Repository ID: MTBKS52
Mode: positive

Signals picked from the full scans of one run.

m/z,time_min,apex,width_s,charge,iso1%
131.536,15.32,8.1e0,5,-,-
540.557,15.33,2.5e1,10,-,-
256.915,15.33,2.3e1,5,-,-
634.635,15.33,2.2e1,5,-,-
555.562,15.33,1.9e1,3,-,-
244.890,15.33,1.8e1,5,-,-
113.517,15.33,1.8e1,15,-,-
509.480,15.33,1.4e1,3,-,-
602.582,15.33,1.4e1,4,-,-
605.591,15.33,1.4e1,9,-,-
600.549,15.33,1.3e1,4,-,-
247.877,15.33,1.1e1,3,-,-
560.688,15.33,5.9e0,4,-,-
117.966,15.34,2.7e1,3,-,-
606.595,15.34,2.2e1,9,-,-
564.549,15.35,2.5e1,7,-,-
576.553,15.35,2.5e1,5,-,-
580.586,15.35,2.1e1,5,-,-
495.466,15.35,6.1e0,5,-,-
114.018,15.36,2.7e1,12,-,-
522.498,15.36,2.5e1,4,-,-
636.644,15.36,1.9e1,3,-,-
124.964,15.36,1.2e1,4,-,-
519.483,15.36,8.1e0,5,-,-
592.585,15.36,2.2e1,3,1,45
158.964,15.36,2.0e1,5,-,-
169.983,15.36,7.1e0,3,-,-
102.087,15.36,5.7e0,4,-,-
142.993,15.37,3.4e1,5,-,-
178.996,15.37,1.3e1,4,-,-
154.997,15.37,1.2e1,5,-,-
306.911,15.37,9.1e0,5,-,-
110.520,15.37,8.1e0,2,-,-
427.300,15.37,8.0e0,3,-,-
510.511,15.38,2.4e1,3,-,-
480.468,15.38,2.1e1,7,-,-
636.658,15.38,1.3e1,3,-,-
182.197,15.38,1.2e1,5,-,-
314.911,15.38,9.1e0,7,-,-
524.521,15.39,2.7e1,5,-,-
313.271,15.39,8.1e0,3,-,-
172.994,15.39,8.1e0,4,-,-
506.487,15.40,1.8e1,5,-,-
623.621,15.40,1.4e1,3,-,-
334.316,15.40,1.3e1,3,-,-
154.963,15.40,1.3e1,5,-,-
339.356,15.40,1.0e1,5,-,-
647.637,15.40,8.9e0,4,-,-
661.632,15.40,6.1e0,5,-,-
510.505,15.41,2.8e1,4,-,-
564.560,15.41,2.8e1,6,-,-
534.503,15.41,2.3e1,17,-,-
224.998,15.41,2.1e1,3,-,-
600.548,15.41,1.2e1,4,-,-
102.507,15.41,1.2e1,5,-,-
594.594,15.42,2.1e1,3,-,-
244.895,15.42,1.9e1,5,-,-
482.471,15.42,1.8e1,4,-,-
167.991,15.42,1.7e1,8,-,-
662.645,15.42,1.3e1,6,-,-
553.577,15.42,1.2e1,7,-,-
574.551,15.42,1.9e1,8,-,-
288.910,15.42,1.7e1,4,-,-
547.505,15.42,1.6e1,3,-,-
509.480,15.42,1.4e1,5,-,-
632.609,15.43,1.7e1,7,-,-
300.911,15.43,1.5e1,6,-,-
258.896,15.43,1.3e1,4,-,-
670.642,15.43,1.1e1,4,-,-
535.502,15.43,9.1e0,5,-,-
466.443,15.43,7.1e0,5,-,-
506.466,15.44,1.5e1,3,-,-
591.574,15.44,1.3e1,5,-,-
187.987,15.44,9.1e0,5,-,-
242.889,15.44,8.7e0,4,-,-
114.019,15.45,2.7e1,5,-,-
578.565,15.45,2.5e1,7,-,-
117.963,15.45,2.3e1,10,-,-
100.959,15.45,2.1e1,18,-,-
102.129,15.45,1.8e1,17,-,-
102.510,15.45,1.1e1,7,-,-
539.531,15.45,1.0e1,3,-,-
512.518,15.46,2.2e1,4,-,-
156.992,15.46,1.9e1,10,-,-
479.477,15.46,1.0e1,6,-,-
550.540,15.47,3.2e1,4,-,-
136.024,15.47,1.1e1,5,-,-
649.654,15.47,7.1e0,4,-,-
594.603,15.47,2.7e1,5,-,-
520.490,15.47,1.8e1,3,-,-
563.534,15.47,1.8e1,6,-,-
103.958,15.48,2.1e1,25,-,-
109.521,15.48,2.0e1,22,-,-
167.991,15.48,1.8e1,5,-,-
558.489,15.48,1.1e1,5,-,-
601.547,15.48,7.1e0,3,-,-
138.981,15.49,3.2e1,7,-,-
146.987,15.49,2.9e1,4,-,-
608.614,15.49,2.8e1,5,-,-
560.521,15.49,2.4e1,14,-,-
664.669,15.49,1.3e1,6,-,-
443.359,15.49,7.1e0,4,-,-
170.099,15.49,7.1e0,5,-,-
113.970,15.50,3.3e1,6,-,-
522.503,15.50,2.6e1,4,-,-
512.505,15.50,1.8e1,5,-,-
535.514,15.50,1.3e1,3,-,-
598.519,15.50,7.9e0,4,-,-
142.992,15.51,3.2e1,10,-,-
526.534,15.51,2.8e1,12,-,-
628.592,15.51,1.4e1,4,-,-
715.188,15.51,1.4e1,9,-,-
289.892,15.51,6.7e0,6,-,-
562.534,15.52,3.3e1,7,-,-
553.557,15.52,1.4e1,6,-,-
207.022,15.52,1.2e1,3,-,-
149.022,15.52,1.1e1,4,-,-
647.625,15.52,8.4e0,5,-,-
142.996,15.53,3.1e1,5,-,-
662.658,15.53,1.7e1,7,-,-
163.996,15.53,1.7e1,10,-,-
341.915,15.53,1.6e1,3,-,-
510.507,15.53,2.9e1,4,-,-
576.553,15.53,2.7e1,6,-,-
590.562,15.53,2.6e1,6,-,-
568.589,15.53,2.4e1,5,-,-
623.641,15.53,1.7e1,5,-,-
565.566,15.53,1.7e1,3,-,-
213.890,15.53,9.1e0,6,-,-
686.657,15.53,7.1e0,2,-,-
634.636,15.54,2.5e1,12,-,-
644.635,15.54,2.1e1,11,-,-
650.662,15.54,1.8e1,7,-,-
484.488,15.54,1.4e1,6,-,-
600.580,15.54,1.1e1,3,-,-
109.519,15.54,1.1e1,8,-,-
548.527,15.55,3.1e1,14,-,-
137.965,15.55,2.1e1,4,-,-
610.630,15.55,2.0e1,5,-,-
244.888,15.55,1.5e1,5,-,-
539.544,15.55,1.4e1,4,-,-
612.593,15.55,1.2e1,6,-,-
101.012,15.56,3.0e1,19,-,-
137.969,15.56,2.7e1,11,-,-
101.972,15.56,1.3e1,5,-,-
642.580,15.57,1.1e1,4,-,-
111.801,15.57,9.5e0,7,-,-
485.504,15.57,5.1e0,5,-,-
182.192,15.58,1.8e1,4,-,-
482.479,15.58,1.2e1,4,-,-
566.570,15.58,3.1e1,5,-,-
494.815,15.58,3.1e1,7,-,-
535.514,15.58,1.3e1,4,-,-
497.469,15.58,1.3e1,2,-,-
592.583,15.59,3.6e1,11,1,40
407.336,15.59,2.0e1,4,-,-
110.523,15.59,1.1e1,6,-,-
114.017,15.60,2.1e1,8,-,-
674.685,15.60,1.6e1,3,-,-
138.979,15.61,2.7e1,6,-,-
531.390,15.61,9.1e0,7,-,-
453.795,15.62,3.4e1,8,-,-
245.883,15.62,3.4e1,7,-,-
646.627,15.62,1.9e1,7,-,-
494.482,15.62,1.6e1,3,-,-
576.552,15.63,3.9e1,5,-,-
538.537,15.63,3.8e1,13,-,-
313.906,15.63,2.1e1,7,-,-
537.525,15.63,1.7e1,7,-,-
555.570,15.63,1.4e1,5,-,-
185.986,15.63,1.4e1,5,-,-
549.535,15.63,1.3e1,4,-,-
539.534,15.64,1.8e1,4,-,-
686.676,15.64,9.5e0,6,-,-
558.506,15.64,9.1e0,4,-,-
482.472,15.64,1.6e1,6,-,-
112.089,15.64,1.5e1,4,-,-
491.748,15.64,5.1e0,4,-,-
114.014,15.65,2.0e1,4,-,-
239.888,15.65,4.1e0,4,-,-
646.643,15.66,2.3e1,6,-,-
534.498,15.66,2.2e1,6,-,-
660.634,15.66,1.9e1,11,-,-
532.497,15.66,1.8e1,6,-,-
300.904,15.66,1.4e1,9,-,-
577.560,15.66,1.2e1,5,-,-
521.476,15.66,1.1e1,3,-,-
524.518,15.67,2.9e1,4,-,-
581.584,15.67,1.6e1,2,-,-
217.115,15.67,8.8e0,3,-,-
717.217,15.67,7.1e0,7,-,-
109.028,15.67,5.1e0,4,-,-
241.892,15.68,3.5e1,5,-,-
496.496,15.68,1.8e1,7,-,-
555.573,15.68,1.7e1,3,-,-
716.204,15.68,8.1e0,6,-,-
494.809,15.69,3.0e1,4,-,-
622.628,15.69,2.8e1,8,-,-
595.608,15.69,1.4e1,5,-,-
149.028,15.69,1.0e1,5,-,-
